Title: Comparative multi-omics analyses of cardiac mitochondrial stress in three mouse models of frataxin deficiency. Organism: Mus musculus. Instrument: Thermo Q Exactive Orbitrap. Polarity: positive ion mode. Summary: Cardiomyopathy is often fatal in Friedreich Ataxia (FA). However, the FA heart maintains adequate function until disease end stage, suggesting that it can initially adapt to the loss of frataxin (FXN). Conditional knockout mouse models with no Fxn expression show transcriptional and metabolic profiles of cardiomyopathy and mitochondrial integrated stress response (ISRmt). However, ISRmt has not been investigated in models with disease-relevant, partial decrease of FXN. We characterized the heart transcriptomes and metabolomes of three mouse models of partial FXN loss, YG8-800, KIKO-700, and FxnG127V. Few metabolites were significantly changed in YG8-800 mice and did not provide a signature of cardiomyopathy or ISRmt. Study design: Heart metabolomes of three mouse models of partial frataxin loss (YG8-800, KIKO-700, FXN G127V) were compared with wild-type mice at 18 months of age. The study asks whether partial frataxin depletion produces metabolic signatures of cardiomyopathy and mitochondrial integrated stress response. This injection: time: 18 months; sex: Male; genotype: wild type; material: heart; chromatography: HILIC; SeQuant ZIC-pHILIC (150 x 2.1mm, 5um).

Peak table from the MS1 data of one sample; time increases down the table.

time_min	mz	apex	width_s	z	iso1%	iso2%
3.71	214.984	3.7e4	126	-	-	-
3.71	222.097	3.5e4	26	-	-	-
3.73	96.044	2.8e5	24	1	6	-
3.73	150.058	2.2e5	25	-	-	-
3.75	154.086	5.0e4	29	-	-	-
3.78	165.925	3.9e4	101	-	-	-
3.82	208.118	4.9e4	28	-	-	-
3.82	101.107	4.9e4	116	-	-	-
3.84	167.093	1.2e5	26	-	-	-
3.84	222.116	4.9e4	29	-	-	-
3.86	114.062	4.3e4	28	-	-	-
3.86	114.070	4.0e4	170	-	-	-
3.86	140.070	3.1e4	25	-	-	-
3.91	148.097	1.4e5	24	-	-	-
3.91	126.128	6.7e4	24	-	-	-
3.93	150.091	1.5e5	26	-	-	-
3.93	154.097	8.3e4	29	-	-	-
3.93	152.022	4.6e4	53	-	-	-
3.93	402.233	3.7e4	32	-	-	-
3.95	220.133	1.5e5	33	-	-	-
3.95	140.070	3.2e4	17	-	-	-
3.97	134.071	4.9e4	48	-	-	-
4.00	86.024	3.0e4	124	-	-	-
4.04	178.159	6.9e4	24	-	-	-
4.06	193.108	1.2e5	23	-	-	-
4.08	250.093	2.0e5	25	-	-	-
4.08	164.092	8.7e4	25	-	-	-
4.13	107.967	1.2e5	115	-	-	-
4.13	148.993	8.5e4	112	-	-	-
4.17	140.082	1.3e5	25	-	-	-
4.20	222.185	1.5e5	38	-	-	-
4.22	104.992	3.0e5	137	-	-	-
4.22	186.995	2.1e5	28	-	-	-
4.22	268.998	1.7e5	33	-	-	-
4.22	304.212	1.2e5	49	1	21	-
4.22	74.071	4.9e4	18	-	-	-
4.22	128.082	4.1e4	156	-	-	-
4.22	120.966	3.7e4	82	-	-	-
4.22	202.969	3.7e4	80	-	-	-
4.24	258.170	1.5e5	56	1	14	-
4.26	266.211	6.2e4	34	-	-	-
4.26	251.060	3.8e4	17	-	-	-
4.28	207.124	5.0e4	182	-	-	-
4.28	393.298	4.9e4	37	-	-	-
4.28	271.166	3.4e4	106	-	-	-
4.31	188.143	4.4e4	28	-	-	-
4.31	192.944	3.7e4	101	-	-	-
4.31	151.061	3.1e4	32	-	-	-
4.33	146.019	1.3e5	169	-	-	-
4.33	188.092	1.2e5	26	-	-	-
4.33	206.102	8.0e4	21	-	-	-
4.33	122.547	7.6e4	5	-	-	-
4.35	358.207	6.1e4	30	-	-	-
4.35	140.071	3.2e4	62	-	-	-
4.39	433.005	3.4e4	44	-	-	-
4.46	177.095	1.3e5	32	-	-	-
4.48	254.117	9.8e4	28	1	22	-
4.50	174.149	1.2e5	30	-	-	-
4.50	208.170	7.4e4	28	-	-	-
4.52	164.143	1.5e5	26	1	11	-
4.52	168.066	1.1e5	20	-	-	-
4.52	114.062	3.7e4	55	-	-	-
4.55	161.092	6.5e4	26	-	-	-
4.55	208.118	6.3e4	21	-	-	-
4.59	252.109	6.1e4	24	-	-	-
4.59	183.074	3.1e4	15	-	-	-
4.64	427.325	1.8e5	32	1	17	-
4.64	280.154	4.1e4	29	-	-	-
4.66	142.086	2.1e5	20	1	8	-
4.66	200.139	7.9e4	17	-	-	-
4.66	252.195	3.9e4	38	-	-	-
4.66	232.118	3.5e4	42	-	-	-
4.70	117.113	3.8e4	33	-	-	-
4.72	355.263	8.3e4	32	-	-	-
4.72	328.212	4.0e4	29	-	-	-
4.72	374.277	3.1e4	25	-	-	-
4.72	212.059	3.0e4	17	-	-	-
4.75	153.090	3.5e4	111	-	-	-
4.79	373.274	1.0e5	30	-	-	-
4.81	162.058	3.7e4	24	-	-	-
4.81	210.112	3.3e4	41	-	-	-
4.83	206.118	1.6e5	20	-	-	-
4.83	199.080	3.5e4	16	-	-	-
4.85	198.011	7.0e4	122	-	-	-
4.85	281.179	5.8e4	20	-	-	-
4.85	346.222	3.6e4	22	-	-	-
4.88	186.128	1.3e5	35	1	15	-
4.88	122.547	7.7e4	18	-	-	-
4.88	102.034	4.3e4	27	-	-	-
4.90	266.139	2.4e5	22	1	17	-
4.90	199.144	5.7e4	30	-	-	-
4.90	208.088	4.0e4	21	-	-	-
4.92	293.170	4.7e4	17	-	-	-
4.94	170.092	3.0e4	35	-	-	-
4.96	173.081	2.5e5	32	-	-	-
4.96	174.185	1.6e5	20	1	13	-
4.96	298.155	1.0e5	21	1	22	-
4.96	290.196	5.5e4	25	-	-	-
4.96	184.003	3.3e4	92	-	-	-
4.99	437.175	8.8e4	13	-	-	-
4.99	245.113	5.2e4	16	-	-	-
4.99	155.070	5.0e4	16	-	-	-
5.01	208.108	7.7e4	13	-	-	-
5.01	315.059	5.3e4	17	-	-	-
5.01	364.077	4.6e4	13	-	-	-
5.03	174.128	3.6e5	27	-	-	-
5.03	415.193	1.4e5	12	1	20	-
5.03	253.158	1.2e5	16	1	18	-
5.03	314.181	9.6e4	21	-	-	-
5.03	266.153	9.0e4	21	-	-	-
5.03	293.090	7.4e4	18	-	-	-
5.03	194.154	6.1e4	22	-	-	-
5.03	611.185	3.4e4	118	-	-	-
5.03	337.041	3.2e4	18	-	-	-
5.03	151.061	3.2e4	24	-	-	-
5.05	225.127	2.7e5	16	1	10	-
5.05	252.064	2.6e5	19	1	9	-
5.05	271.108	1.6e5	17	1	17	-
5.05	150.128	1.2e5	21	-	-	-
5.05	246.056	6.9e4	17	-	-	-
5.05	209.099	6.7e4	17	-	-	-
5.05	262.084	4.5e4	16	-	-	-
5.05	209.052	3.9e4	92	-	-	-
5.05	328.100	3.8e4	16	-	-	-
5.05	342.212	3.7e4	25	-	-	-
5.05	238.987	3.4e4	35	-	-	-
5.05	297.154	3.2e4	14	-	-	-
5.07	187.108	5.5e4	27	-	-	-
5.07	83.063	4.7e4	36	-	-	-
5.07	133.105	4.2e4	14	-	-	-
5.07	347.095	3.7e4	19	-	-	-
5.07	319.136	3.0e4	21	-	-	-
5.09	238.180	1.1e5	46	1	21	-
5.09	175.131	4.6e4	27	-	-	-
5.09	179.994	3.3e4	31	-	-	-
5.09	268.038	3.3e4	18	-	-	-
5.11	225.029	1.2e5	131	-	-	-
5.11	208.092	7.7e4	16	-	-	-
5.11	85.028	6.5e4	9	-	-	-
5.11	239.106	3.4e4	10	-	-	-
5.16	172.094	3.3e5	12	1	7	-
5.16	475.197	1.1e5	11	1	27	-
5.16	123.092	5.1e4	14	-	-	-
5.18	216.138	4.2e4	33	-	-	-
5.20	232.166	4.0e5	20	-	-	-
5.20	232.164	2.3e5	16	-	-	-
5.20	144.138	4.2e4	172	-	-	-
5.20	195.063	3.2e4	9	-	-	-
5.20	550.628	3.0e4	4	-	-	-
5.22	232.139	1.4e5	19	-	-	-
5.22	232.173	6.6e4	14	-	-	-
5.22	71.049	4.7e4	11	-	-	-
5.22	832.240	4.5e4	19	1	73	-
5.22	300.192	3.5e4	11	-	-	-
5.24	232.195	3.1e4	14	-	-	-
5.26	208.118	4.8e4	15	-	-	-
5.26	394.095	3.6e4	16	-	-	-
5.28	233.152	2.0e5	18	-	-	-
5.28	85.028	9.7e4	14	-	-	-
5.28	140.070	4.4e4	10	-	-	-
5.28	114.128	3.2e4	11	-	-	-
5.30	218.186	1.0e5	15	-	-	-
5.30	136.056	6.4e4	6	-	-	-
5.30	309.131	4.6e4	7	-	-	-
5.32	105.042	4.2e5	145	-	-	-
5.32	268.127	1.5e5	19	-	-	-
5.32	268.076	1.1e5	16	-	-	-
5.32	80.948	6.5e4	29	-	-	-
5.32	136.055	5.4e4	28	-	-	-
5.32	611.122	5.0e4	11	-	-	-
5.32	148.097	5.0e4	11	-	-	-
5.32	549.320	4.6e4	16	-	-	-
5.32	152.022	4.0e4	11	-	-	-
5.32	145.134	3.9e4	50	-	-	-
5.34	268.123	2.7e5	17	-	-	-
5.34	366.072	1.7e5	24	1	31	-
5.34	424.031	1.4e5	17	-	-	-
5.34	609.124	1.1e5	16	-	-	-
5.34	172.112	5.3e4	21	-	-	-
5.34	216.069	4.8e4	11	-	-	-
5.34	413.102	4.7e4	19	-	-	-
5.34	264.127	4.2e4	12	-	-	-
5.34	761.220	3.6e4	6	-	-	-
5.34	164.107	3.6e4	28	-	-	-
5.34	129.139	3.5e4	15	-	-	-
5.34	391.120	3.1e4	19	-	-	-
5.34	558.171	3.1e4	12	-	-	-
5.37	200.143	3.7e4	12	-	-	-
5.37	401.983	3.4e4	20	-	-	-
5.37	432.054	3.1e4	9	-	-	-
5.39	350.094	4.1e5	21	1	20	14
5.39	186.074	3.6e5	16	1	10	-
5.39	372.076	1.3e5	21	1	35	-
5.39	427.005	8.7e4	20	-	-	-
5.39	636.143	7.1e4	14	-	-	-
5.39	399.986	6.6e4	16	-	-	-
5.39	330.202	6.1e4	24	-	-	-
5.39	388.054	6.0e4	19	-	-	-
5.39	573.147	5.0e4	16	-	-	-
5.39	175.119	3.8e4	9	-	-	-
